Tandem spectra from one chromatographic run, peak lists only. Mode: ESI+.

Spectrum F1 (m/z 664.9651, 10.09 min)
mass int
320.0372 26
485.0839 42
521.0572 38
595.0100 28
628.9875 55
629.9947 25
630.9873 100
631.9900 34
632.9792 43
664.9654 38

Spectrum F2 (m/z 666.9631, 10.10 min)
mass int
285.0687 27
485.0831 43
487.0789 31
521.0582 56
523.0583 49
628.9891 38
630.9872 100
631.9899 39
632.9825 96
666.9631 72

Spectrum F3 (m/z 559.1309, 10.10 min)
mass int
223.0626 4
268.9979 4
301.0612 5
301.2116 13
302.2152 7
371.1028 4
372.1058 6
373.0994 13
374.0977 4
559.1320 100

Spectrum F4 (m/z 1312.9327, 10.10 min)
mass int
593.0116 22
595.0088 34
630.9872 46
632.9827 39
664.9681 28
666.9637 100
667.9634 34
668.9630 93
669.9655 27
670.9577 56

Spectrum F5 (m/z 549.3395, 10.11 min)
mass int
187.1436 7
223.0633 9
285.0080 6
299.0639 11
355.0712 7
371.1009 16
377.1986 7
547.3398 7
547.3811 7
549.3411 100

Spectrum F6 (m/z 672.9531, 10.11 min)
mass int
285.0675 23
320.0363 22
487.0818 35
523.0535 20
632.9832 51
633.9850 41
634.9827 100
636.9753 31
670.9562 54
672.9593 22

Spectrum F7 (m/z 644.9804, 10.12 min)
mass int
354.0720 14
390.0455 22
435.0869 17
537.2280 15
545.0060 17
609.0040 20
611.0036 16
642.9794 61
643.4448 16
644.9791 100

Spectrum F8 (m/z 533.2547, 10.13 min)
mass int
223.0653 12
225.0433 18
285.0076 14
299.0603 10
355.0707 24
371.1016 24
500.2220 14
515.2440 51
516.2472 17
533.2537 100

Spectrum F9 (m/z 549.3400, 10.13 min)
mass int
207.0630 12
223.0642 14
285.0085 9
299.0608 13
355.0677 9
371.1001 38
533.2755 10
546.3760 11
547.3853 10
549.3398 100

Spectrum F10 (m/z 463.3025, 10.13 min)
mass int
133.1015 15
333.2752 8
381.3515 10
399.3648 9
409.3452 18
427.3594 26
428.3591 13
445.3664 49
446.3688 15
463.3018 100

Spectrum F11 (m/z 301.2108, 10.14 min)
mass int
222.2267 10
239.2376 20
240.2407 16
249.2195 6
257.2479 32
258.2502 100
259.2517 16
275.2611 8
276.2624 20
301.2116 31

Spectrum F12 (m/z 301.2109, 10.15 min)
mass int
145.1041 9
188.1703 9
219.2117 8
239.2366 14
240.2391 23
257.2489 70
258.2517 100
259.2549 12
276.2616 23
301.2117 18

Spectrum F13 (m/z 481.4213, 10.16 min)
mass int
121.1028 18
147.1163 24
257.2478 20
318.2455 17
409.3438 21
441.2989 21
445.3706 29
478.3359 17
479.3223 26
481.4230 100

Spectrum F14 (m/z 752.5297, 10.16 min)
mass int
97.0282 13
140.0337 32
141.0151 10
158.0443 29
176.0538 100
177.0601 9
178.0624 9
493.3278 11
749.4370 9
752.5303 26

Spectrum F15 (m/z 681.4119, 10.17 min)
mass int
265.2752 5
418.2799 8
449.2815 7
450.2735 4
467.2889 7
500.3959 5
527.3142 4
603.3795 8
621.3920 7
681.4136 100

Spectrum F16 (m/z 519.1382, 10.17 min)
mass int
225.0452 24
281.0522 60
299.0616 100
300.0593 34
301.0590 24
326.9659 23
344.9747 24
415.0354 35
516.3243 67
517.3353 57

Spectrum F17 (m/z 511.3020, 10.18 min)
mass int
221.2278 14
239.2372 100
240.2397 22
248.1281 6
257.2480 81
258.2496 19
275.2575 14
322.2020 7
509.3330 6
511.3022 33

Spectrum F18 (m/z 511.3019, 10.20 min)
mass int
95.0858 6
137.1324 6
221.2261 9
239.2372 100
240.2410 13
257.2483 89
258.2516 11
275.2579 20
509.3443 8
511.3041 10

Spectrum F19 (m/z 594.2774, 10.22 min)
mass int
460.2263 12
461.2317 14
515.2366 8
533.2551 100
534.2583 27
535.2624 9
590.2496 9
591.2505 40
592.2563 10
594.2769 77

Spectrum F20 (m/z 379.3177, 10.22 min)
mass int
173.1295 6
212.7874 7
295.1968 9
313.1930 7
331.2079 15
369.1017 7
377.1865 10
377.2677 8
377.2985 16
379.3176 100

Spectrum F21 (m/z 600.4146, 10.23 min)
mass int
145.1008 22
157.1018 18
159.1153 22
191.1420 17
199.1464 18
246.1503 17
339.2299 17
508.3554 20
542.3508 28
600.4135 100

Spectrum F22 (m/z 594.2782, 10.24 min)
mass int
447.2166 6
460.2274 14
461.2323 15
462.2354 6
505.2215 9
533.2551 100
534.2561 35
535.2603 11
591.2509 13
594.2780 71

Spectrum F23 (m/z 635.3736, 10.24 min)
mass int
403.2013 19
463.2294 23
500.2172 18
535.2775 17
548.2437 22
575.3627 19
632.4102 45
633.2324 14
633.4183 19
635.3704 100

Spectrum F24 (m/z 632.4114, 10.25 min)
mass int
251.0906 32
269.0994 57
403.2036 30
463.2234 43
499.2127 40
500.2209 52
548.2434 30
562.2894 26
572.3994 31
632.4104 100

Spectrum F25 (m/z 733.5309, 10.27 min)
mass int
149.1383 8
220.1226 11
225.1286 9
378.2673 14
380.3212 14
449.3403 9
730.4910 12
731.4837 14
731.5884 10
733.5322 100

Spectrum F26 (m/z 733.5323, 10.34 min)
mass int
107.0844 10
158.1087 9
378.2597 28
525.3719 18
660.5138 14
729.5480 11
730.4724 23
730.5496 10
731.4792 17
733.5304 100

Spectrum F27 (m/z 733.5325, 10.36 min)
mass int
145.1001 15
378.2589 15
433.3082 7
525.3647 11
638.4098 7
660.5114 11
729.5552 8
730.4720 16
731.4805 17
733.5309 100

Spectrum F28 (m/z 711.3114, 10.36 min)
mass int
282.2773 16
353.2941 16
381.2976 16
679.2814 58
680.2914 27
681.2900 14
708.5817 17
709.4406 17
709.6317 14
711.3114 100

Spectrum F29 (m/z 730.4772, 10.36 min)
mass int
129.0689 19
145.0996 23
157.1027 21
183.1132 21
203.1425 28
378.2629 23
551.1579 20
660.5159 29
672.4341 30
730.4751 100

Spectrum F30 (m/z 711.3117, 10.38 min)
mass int
236.0732 17
282.2775 15
322.1237 16
349.2670 16
353.3038 27
381.2947 15
679.2858 72
680.2905 44
709.4414 15
711.3137 100

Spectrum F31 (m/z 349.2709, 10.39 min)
mass int
122.0634 8
123.0983 8
160.0357 8
208.9176 8
305.2450 11
309.2138 8
347.1693 8
347.2509 5
347.2935 8
349.2705 100

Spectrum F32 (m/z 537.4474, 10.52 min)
mass int
151.0771 11
434.2403 15
435.2528 13
436.2530 11
493.4209 11
506.2329 18
507.2772 19
535.2695 95
535.3301 36
537.4479 100

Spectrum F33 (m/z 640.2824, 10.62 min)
mass int
219.1757 71
220.1808 40
465.2272 37
492.2163 33
507.2697 28
551.2583 54
552.2687 63
637.3005 42
638.2935 39
640.2833 100

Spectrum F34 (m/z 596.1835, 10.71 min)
mass int
313.2726 15
467.1265 10
494.1501 28
495.1509 15
496.1527 19
550.1812 10
568.1855 12
577.5141 10
581.1661 9
596.1810 100

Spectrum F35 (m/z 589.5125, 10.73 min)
mass int
122.0215 20
485.2403 22
569.3992 18
571.4808 14
573.4944 14
586.4482 29
587.3235 19
587.4077 48
587.4613 35
589.5110 100

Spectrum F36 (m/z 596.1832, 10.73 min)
mass int
467.1297 22
493.1082 16
494.1526 86
495.1593 39
496.1557 57
497.1574 19
550.1766 36
568.1892 23
569.1985 19
596.1834 100

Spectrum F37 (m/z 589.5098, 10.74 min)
mass int
121.0987 11
287.1692 11
407.6650 11
420.8159 12
445.3650 11
585.9608 12
586.4221 20
587.4151 49
587.6470 17
589.5155 100

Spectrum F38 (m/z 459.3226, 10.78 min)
mass int
161.0992 8
229.1058 8
287.2379 7
358.3101 5
421.3713 5
457.1995 8
457.3053 8
459.3218 100

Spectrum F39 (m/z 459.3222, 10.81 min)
mass int
123.1159 5
137.0545 5
167.9962 5
187.0789 5
239.0998 7
239.1446 5
265.1300 7
281.1214 5
457.3466 6
459.3239 100

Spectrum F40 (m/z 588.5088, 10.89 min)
mass int
197.0994 6
285.0228 6
493.3516 7
502.2538 7
505.3575 9
585.2433 8
585.4288 12
586.4104 7
586.4726 8
588.5106 100

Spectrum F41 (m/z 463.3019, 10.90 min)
mass int
135.1173 5
150.0912 5
241.1974 6
242.2035 6
270.2410 6
409.3470 7
427.3543 10
428.3601 5
445.3659 6
463.3040 100

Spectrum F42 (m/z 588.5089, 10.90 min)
mass int
176.1159 6
200.1577 6
319.2720 6
332.2259 6
347.3214 6
387.2786 6
463.3819 6
493.3649 11
586.4291 7
588.5062 100

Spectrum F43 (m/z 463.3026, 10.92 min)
mass int
109.1059 5
147.1189 5
242.2067 7
343.3022 5
351.1786 5
399.3594 6
427.3546 11
428.3584 5
449.4058 5
463.3033 100

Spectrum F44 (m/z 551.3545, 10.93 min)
mass int
133.0656 8
139.0751 15
167.0698 22
183.0646 7
185.0836 13
207.0672 16
325.0955 7
549.3401 81
549.5627 9
551.3546 100

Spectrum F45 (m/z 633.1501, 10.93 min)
mass int
251.0900 9
293.1682 9
299.0707 9
371.1010 14
372.0999 13
373.0997 15
447.1158 8
460.2686 8
572.3937 8
633.1489 100

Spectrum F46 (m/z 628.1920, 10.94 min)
mass int
223.0639 48
225.0412 32
266.9981 34
281.0528 27
297.0834 30
299.0612 42
355.0696 51
371.1012 100
372.1028 37
446.1223 32

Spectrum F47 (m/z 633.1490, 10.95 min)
mass int
227.0476 8
233.0771 7
293.1698 9
299.0622 8
355.0714 7
373.0984 18
447.1215 7
559.2689 8
631.4385 8
633.1494 100

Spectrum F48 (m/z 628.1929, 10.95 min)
mass int
223.0622 70
285.0084 33
297.0819 28
299.0594 27
355.0718 37
371.1021 100
372.1045 24
373.0994 22
445.1201 24
446.1208 20

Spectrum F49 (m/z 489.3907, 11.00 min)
mass int
210.1877 12
361.0957 7
486.3097 5
487.0732 5
487.3599 9
489.3935 100

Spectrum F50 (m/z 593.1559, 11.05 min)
mass int
221.0842 27
239.0934 27
267.0036 24
281.0529 34
285.0083 25
299.0603 26
355.0714 100
356.0692 73
357.0670 30
591.2280 50

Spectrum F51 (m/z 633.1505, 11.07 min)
mass int
223.0633 5
224.0631 3
355.0694 4
357.0684 5
371.1021 6
372.1022 4
373.1007 8
374.1002 3
559.2708 5
633.1518 100

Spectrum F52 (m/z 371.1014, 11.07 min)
mass int
266.9966 23
268.9833 18
270.9781 13
285.0098 41
287.0049 21
299.0618 19
355.0722 100
356.0701 61
357.0655 20
371.1014 15

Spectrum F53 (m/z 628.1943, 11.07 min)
mass int
223.0645 54
225.0447 25
267.0001 18
285.0101 32
299.0633 28
355.0703 47
371.1025 100
372.1028 44
373.0996 19
445.1207 21

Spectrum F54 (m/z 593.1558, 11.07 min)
mass int
221.0842 17
239.0941 29
281.0541 28
285.0106 25
299.0628 35
355.0704 100
356.0720 34
357.0698 22
591.2244 27
591.3914 19

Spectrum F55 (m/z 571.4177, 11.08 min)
mass int
144.0643 9
161.0632 10
179.0707 12
207.0640 9
246.3026 9
253.0700 25
371.2953 9
419.3251 10
569.3184 18
571.4174 100

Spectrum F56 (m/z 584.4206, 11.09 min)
mass int
119.0862 30
145.1023 32
159.1159 27
171.1164 26
173.1333 27
183.1165 29
184.1226 22
492.3603 57
493.3609 23
584.4222 100

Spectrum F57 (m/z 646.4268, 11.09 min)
mass int
159.0804 19
176.1463 17
205.0853 15
234.1550 16
302.1389 19
472.2619 13
584.3922 17
586.4091 16
644.4101 100
646.4290 93

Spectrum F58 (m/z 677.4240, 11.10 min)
mass int
505.2770 16
565.2910 19
577.2874 16
578.2953 18
617.4011 17
637.3027 21
674.4462 20
674.5461 14
675.4642 16
677.4205 100

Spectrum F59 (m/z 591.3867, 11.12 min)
mass int
355.0640 9
368.1393 5
479.2629 12
480.2633 7
588.5076 23
589.2829 7
589.3867 6
589.4564 8
589.5064 14
591.3868 100

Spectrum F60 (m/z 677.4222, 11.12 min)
mass int
261.0749 14
279.0906 15
393.1477 13
505.2774 17
506.2769 15
617.4009 11
618.3962 9
674.4630 20
675.4637 15
677.4232 100

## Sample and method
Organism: Cyanobacteria
MS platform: maXis
Preparation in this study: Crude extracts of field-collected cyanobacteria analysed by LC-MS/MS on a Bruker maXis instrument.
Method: maXis LC-MS/MS
Material: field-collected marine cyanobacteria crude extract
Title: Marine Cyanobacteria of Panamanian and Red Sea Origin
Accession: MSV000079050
